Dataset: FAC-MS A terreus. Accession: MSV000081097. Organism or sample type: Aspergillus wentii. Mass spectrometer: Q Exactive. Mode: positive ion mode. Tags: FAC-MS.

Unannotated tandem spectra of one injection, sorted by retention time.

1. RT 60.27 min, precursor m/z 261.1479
masses: [57.071,58.066,93.070,95.086,109.101,121.101,135.116,149.023,201.112,243.210]
heights: [6,5,4,6,5,4,4,100,6,4]

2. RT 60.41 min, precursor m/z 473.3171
masses: [249.067,305.129,306.133,361.191,362.195,417.255,418.258]
heights: [4,30,4,100,16,9,2]

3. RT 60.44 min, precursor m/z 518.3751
masses: [81.070,95.086,305.129,361.191,362.194,417.254,418.258,473.317]
heights: [2,2,9,100,14,47,8,7]

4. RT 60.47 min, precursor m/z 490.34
masses: [305.129,309.147,323.162,361.191,362.194,365.210,379.226,417.254,418.258,449.301]
heights: [12,9,5,100,15,9,9,35,7,6]

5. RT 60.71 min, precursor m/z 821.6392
masses: [69.070,83.086,109.101,269.189,285.184,287.200,315.231,341.246,411.325,412.328]
heights: [16,6,7,5,5,9,6,6,100,21]

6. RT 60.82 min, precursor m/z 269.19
masses: [157.064,171.080,185.096,199.111,200.115,213.127,215.143,227.142,241.158,269.189]
heights: [9,5,2,39,5,12,3,8,2,100]

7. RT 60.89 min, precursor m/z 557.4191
masses: [95.086,215.106,253.158,254.161,267.174,268.181,269.153,269.185,271.169,284.176]
heights: [4,23,45,7,5,100,4,16,4,4]

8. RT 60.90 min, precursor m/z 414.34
masses: [69.070,81.070,95.086,123.080,151.075,159.116,169.085,173.096,187.096,191.106]
heights: [31,37,42,93,100,25,27,23,27,61]

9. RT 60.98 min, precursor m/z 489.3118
masses: [265.062,321.124,322.127,377.186,378.189,378.322,433.249,447.286,449.301,489.319]
heights: [14,55,9,100,22,6,6,8,24,24]

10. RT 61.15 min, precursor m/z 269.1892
masses: [157.064,171.080,185.096,199.111,200.115,213.127,215.143,227.142,251.179,269.189]
heights: [8,4,2,36,5,13,3,8,7,100]

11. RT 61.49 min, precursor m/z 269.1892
masses: [157.064,171.080,185.096,199.111,200.114,213.127,215.143,227.142,241.158,269.189]
heights: [8,5,2,38,5,12,3,8,2,100]

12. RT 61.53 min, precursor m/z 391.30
masses: [57.071,69.070,83.086,149.023,247.148,249.163,265.158,266.166,267.174,391.299]
heights: [10,50,17,100,14,9,14,24,23,30]

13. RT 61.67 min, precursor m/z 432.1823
masses: [69.070,81.070,83.086,95.086,107.086,107.917,109.101,415.148,416.151,432.181]
heights: [2,1,1,2,1,1,1,1,2,100]

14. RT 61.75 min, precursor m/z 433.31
masses: [69.070,71.086,81.070,83.086,95.086,111.117,155.070,311.293,416.150,433.306]
heights: [17,12,14,7,18,6,7,16,7,100]

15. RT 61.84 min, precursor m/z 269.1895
masses: [157.065,171.080,185.096,199.111,200.115,213.127,215.143,227.143,241.158,269.190]
heights: [9,4,2,38,5,13,3,9,2,100]

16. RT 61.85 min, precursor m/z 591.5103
masses: [81.070,83.086,95.086,199.111,269.189,270.193,280.263,281.266,294.242,352.116]
heights: [5,4,4,5,35,15,100,14,8,16]

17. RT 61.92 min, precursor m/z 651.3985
masses: [67.055,69.070,70.066,81.070,95.086,269.189,291.782,615.422,616.425,651.396]
heights: [5,10,10,13,9,4,4,100,32,19]

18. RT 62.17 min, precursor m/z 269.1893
masses: [157.064,171.080,185.096,199.111,200.115,213.127,215.143,227.142,241.158,269.189]
heights: [8,4,2,37,5,12,3,9,2,100]

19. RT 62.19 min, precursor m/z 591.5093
masses: [69.070,83.086,95.086,97.101,111.117,269.189,270.192,280.263,281.266,294.242]
heights: [2,3,2,3,3,11,4,100,12,7]

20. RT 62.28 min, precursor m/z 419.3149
masses: [57.071,69.070,71.086,83.086,85.102,95.086,104.107,149.023,150.026,419.313]
heights: [31,9,70,9,30,4,9,100,4,84]

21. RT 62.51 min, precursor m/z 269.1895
masses: [157.064,171.080,185.096,199.111,200.114,213.127,215.143,227.142,241.158,269.189]
heights: [8,4,2,38,5,12,3,8,2,100]

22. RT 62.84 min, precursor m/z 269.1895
masses: [157.064,171.080,185.096,199.111,200.115,213.127,215.143,227.142,241.158,269.189]
heights: [8,5,2,36,5,12,3,9,2,100]

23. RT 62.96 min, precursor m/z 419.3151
masses: [57.071,71.086,72.089,81.070,85.102,95.086,149.023,150.026,365.319,419.313]
heights: [30,60,2,3,31,4,100,6,4,10]

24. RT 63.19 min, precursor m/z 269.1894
masses: [157.064,171.080,185.096,199.111,200.115,213.127,215.143,227.142,241.158,269.189]
heights: [8,5,2,39,5,13,3,8,2,100]

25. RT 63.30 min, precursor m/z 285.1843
masses: [197.095,199.111,205.122,213.127,215.106,225.127,229.122,257.189,267.174,285.184]
heights: [11,10,12,7,40,14,12,13,41,100]

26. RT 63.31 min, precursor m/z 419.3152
masses: [57.071,71.086,72.089,81.070,85.102,95.086,104.107,149.023,150.026,419.312]
heights: [26,53,2,2,29,3,3,100,6,10]

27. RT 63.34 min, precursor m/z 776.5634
masses: [67.055,69.070,81.070,86.097,90.055,95.086,109.101,184.073,283.204,776.562]
heights: [12,13,21,52,13,38,32,39,13,100]

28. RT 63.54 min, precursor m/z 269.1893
masses: [157.064,171.080,185.096,199.111,200.115,213.127,215.143,227.142,241.158,269.189]
heights: [9,5,2,41,5,13,3,9,2,100]

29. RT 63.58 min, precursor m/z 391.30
masses: [57.071,69.070,81.070,83.086,149.023,227.142,266.166,267.174,268.180,391.299]
heights: [11,28,12,11,100,10,35,51,13,47]

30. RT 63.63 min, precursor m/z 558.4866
masses: [69.070,76.076,83.086,97.101,267.173,278.247,280.262,281.247,281.266,298.273]
heights: [5,4,4,4,5,12,100,6,14,18]
